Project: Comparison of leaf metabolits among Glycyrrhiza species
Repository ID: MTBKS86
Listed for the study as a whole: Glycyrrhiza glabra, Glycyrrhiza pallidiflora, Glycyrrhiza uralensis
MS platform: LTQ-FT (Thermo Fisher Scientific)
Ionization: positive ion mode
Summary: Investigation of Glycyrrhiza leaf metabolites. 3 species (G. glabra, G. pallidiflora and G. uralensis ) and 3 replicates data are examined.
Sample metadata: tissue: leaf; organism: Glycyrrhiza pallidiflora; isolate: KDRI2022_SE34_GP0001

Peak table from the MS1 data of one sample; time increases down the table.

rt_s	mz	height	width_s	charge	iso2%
1717	439.158	3.7e4	12	-	-
1717	598.271	2.4e4	12	-	-
1717	242.129	2.4e4	9	-	-
1718	473.199	7.3e4	11	-	-
1718	492.228	3.0e4	14	1	-
1718	658.235	2.0e4	17	-	-
1718	414.233	1.9e4	8	-	-
1718	492.238	1.9e4	12	-	-
1718	579.171	1.9e4	16	-	-
1718	741.183	1.8e4	13	-	-
1720	235.181	1.0e5	11	1	-
1720	451.218	9.5e4	11	1	-
1720	473.200	6.4e4	9	-	-
1720	468.244	5.6e4	12	1	-
1720	843.203	2.0e4	12	-	-
1723	843.221	7.9e4	11	1	-
1723	713.123	5.8e4	11	1	-
1723	713.143	5.6e4	13	1	-
1723	475.218	4.4e4	11	-	-
1723	497.183	2.8e4	14	-	-
1723	356.578	2.5e4	11	-	-
1723	843.173	2.0e4	11	-	-
1723	356.569	1.9e4	7	-	-
1724	735.139	6.5e4	11	1	-
1724	851.259	4.4e4	11	1	-
1724	667.224	2.9e4	11	-	-
1724	379.039	2.9e4	17	-	-
1726	846.304	4.6e4	13	1	-
1726	411.199	2.5e4	11	-	-
1726	610.260	2.0e4	177	-	-
1727	484.275	2.0e4	9	-	-
1733	616.272	4.2e4	10	1	-
1733	271.188	3.0e4	58	-	-
1733	236.185	2.0e4	8	-	-
1735	308.001	7.1e4	43	1	57
1735	389.217	4.1e4	11	1	-
1735	587.137	2.4e4	12	-	-
1736	380.032	7.6e4	29	1	-
1736	311.995	2.5e4	16	-	-
1736	565.134	1.9e4	11	-	-
1737	371.168	2.0e4	6	-	-
1741	495.167	4.4e4	12	1	-
1741	473.187	3.7e4	12	1	-
1741	490.212	3.7e4	13	1	-
1741	645.274	2.5e4	10	-	-
1741	640.318	2.5e4	10	1	-
1741	967.380	2.4e4	10	1	-
1743	380.032	6.9e4	7	-	-
1743	410.202	5.5e4	13	-	-
1743	393.176	5.1e4	12	1	-
1743	377.042	4.8e4	54	-	-
1743	415.158	4.5e4	13	-	-
1745	503.080	7.0e4	12	1	-
1745	477.233	6.3e4	13	1	-
1745	459.223	6.3e4	13	-	-
1745	481.082	4.0e4	12	1	-
1745	481.092	3.5e4	10	-	-
1745	348.171	2.4e4	12	-	-
1746	342.212	5.0e4	8	-	-
1746	535.125	3.8e4	10	1	-
1746	241.107	2.9e4	18	-	-
1746	347.159	2.5e4	12	1	-
1746	494.244	2.2e4	10	-	-
1748	309.999	4.3e4	13	-	-
1748	429.137	1.8e4	11	-	-
1749	459.126	2.1e4	15	-	-
1751	697.129	5.9e4	11	1	-
1751	380.032	5.8e4	13	-	-
1752	235.181	9.6e4	6	-	-
1752	719.144	8.4e4	10	1	11
1752	697.150	4.1e4	10	1	15
1752	379.039	3.3e4	35	-	-
1752	454.171	3.1e4	11	-	-
1752	697.178	2.8e4	9	-	-
1752	391.233	2.4e4	10	-	-
1752	540.244	2.3e4	10	-	-
1752	719.109	2.1e4	11	-	-
1752	545.200	1.9e4	10	-	-
1757	810.400	3.1e4	107	-	-
1757	810.373	2.8e4	110	-	-
1759	481.132	2.6e4	10	-	-
1759	586.253	2.2e4	16	1	-
1759	413.214	1.9e4	20	-	-
1761	476.176	2.7e4	12	-	-
1763	449.107	4.1e4	7	-	-
1763	515.174	3.0e4	12	-	-
1763	810.902	2.9e4	58	-	-
1763	493.192	2.9e4	10	-	-
1764	510.218	2.9e4	12	-	-
1764	355.173	2.5e4	11	-	-
1764	595.166	2.4e4	42	-	-
1766	413.215	6.3e4	8	1	-
1766	380.032	6.0e4	11	-	-
1766	408.259	5.0e4	11	1	-
1766	271.188	3.1e4	56	-	-
1766	471.090	2.4e4	8	-	-
1766	713.157	2.1e4	8	-	-
1768	475.218	9.1e4	12	1	-
1768	449.094	2.0e4	9	-	-
1770	607.308	4.6e4	8	-	-
1770	328.075	2.2e4	4	-	-
1770	311.995	1.8e4	14	-	-
1770	364.197	1.8e4	15	-	-
1772	235.181	9.6e4	5	-	-
1772	611.161	4.3e4	12	1	-
1773	1031.338	2.8e4	10	1	-
1775	267.571	5.8e4	12	2	-
1775	821.188	5.5e4	8	2	-
1775	328.076	4.2e4	11	-	-
1775	499.123	3.1e4	5	-	-
1775	278.564	2.2e4	12	-	-
1776	557.106	7.5e4	12	1	-
1776	267.575	6.1e4	12	2	-
1776	517.134	4.3e4	11	1	-
1776	267.564	4.0e4	5	2	-
1776	1069.207	3.6e4	8	1	18
1776	267.565	3.1e4	8	-	-
1776	267.577	2.7e4	12	2	-
1776	1091.188	2.5e4	8	1	-
1776	1143.419	2.4e4	12	1	-
1776	619.098	2.2e4	12	-	-
1776	348.590	2.1e4	11	-	-
1776	268.069	2.0e4	11	-	-
1777	499.124	2.4e4	5	-	-
1779	811.403	1.9e4	16	-	-
1780	235.181	9.3e4	6	-	-
1780	623.291	2.0e4	7	-	-
1781	727.173	6.9e4	8	1	-
1781	640.318	5.1e4	11	1	-
1781	645.274	4.6e4	10	1	-
1781	749.155	1.8e4	10	-	-
1783	380.032	6.8e4	26	-	-
1783	411.199	5.5e4	13	1	-
1783	406.244	4.9e4	9	1	-
1783	591.205	2.1e4	9	-	-
1786	415.158	3.8e4	6	1	-
1789	579.171	9.1e4	10	1	-
1789	410.202	4.1e4	12	-	-
1789	459.223	2.7e4	6	1	-
1789	697.162	2.2e4	10	1	-
1789	621.216	2.1e4	10	-	-
1789	616.261	2.0e4	12	-	-
1790	494.260	4.6e4	15	1	-
1790	498.161	2.6e4	10	1	-
1790	503.116	2.3e4	12	-	-
1790	577.155	1.9e4	21	-	-
1791	499.215	5.3e4	15	1	-
1791	459.223	2.7e4	8	1	-
1791	477.233	2.5e4	10	-	-
1793	350.217	2.4e4	8	-	-
1795	465.103	2.9e4	10	-	-
1796	379.039	3.2e4	23	-	-
1796	725.188	2.9e4	17	1	-
1796	355.164	1.9e4	10	-	-
1798	355.173	8.6e4	10	1	-
1798	350.217	5.8e4	8	-	-
1798	451.217	2.5e4	5	-	-
1798	417.118	2.3e4	10	-	-
1798	713.157	1.8e4	8	-	-
1799	591.171	4.3e4	12	1	-
1799	374.144	2.3e4	7	-	-
1801	311.995	1.8e4	17	-	-
1803	549.161	5.5e4	10	1	-
1803	408.260	2.7e4	10	-	-
1804	473.200	8.7e4	10	1	-
1804	468.244	6.0e4	10	1	-
1804	374.145	5.8e4	10	-	-
1804	635.314	4.7e4	12	-	-
1804	457.206	4.1e4	7	-	-
1804	413.215	3.5e4	8	-	-
1804	364.197	2.6e4	12	-	-
1804	687.417	2.0e4	13	-	-
1806	599.174	5.7e4	8	1	-
1806	309.999	4.0e4	15	-	-
1806	379.100	3.5e4	13	-	-
1806	565.155	3.1e4	10	-	-
1806	476.219	2.0e4	10	-	-
1806	369.152	2.0e4	10	-	-
1808	453.176	3.1e4	8	-	-
1808	236.184	2.2e4	28	-	-
1808	311.995	2.0e4	7	-	-
1809	497.183	4.6e4	11	-	-
1809	971.411	4.3e4	8	-	-
1809	775.209	2.9e4	7	-	-
1809	492.253	2.7e4	11	-	-
1809	457.193	2.5e4	11	-	-
1811	1107.354	9.3e4	9	1	-
1811	1085.372	6.8e4	10	1	-
1811	492.228	5.6e4	12	1	-
1811	966.456	4.0e4	6	-	-
1811	562.163	3.8e4	8	-	-
1811	475.202	2.9e4	12	-	-
1811	867.242	2.0e4	7	2	-
1811	204.056	1.9e4	7	-	-
1812	1238.344	4.1e4	9	1	-
1812	316.564	2.8e4	6	-	-
1812	492.238	2.3e4	11	-	-
1812	1172.318	1.9e4	9	2	-
1814	379.039	3.2e4	37	-	-
1815	303.050	9.6e4	15	1	-
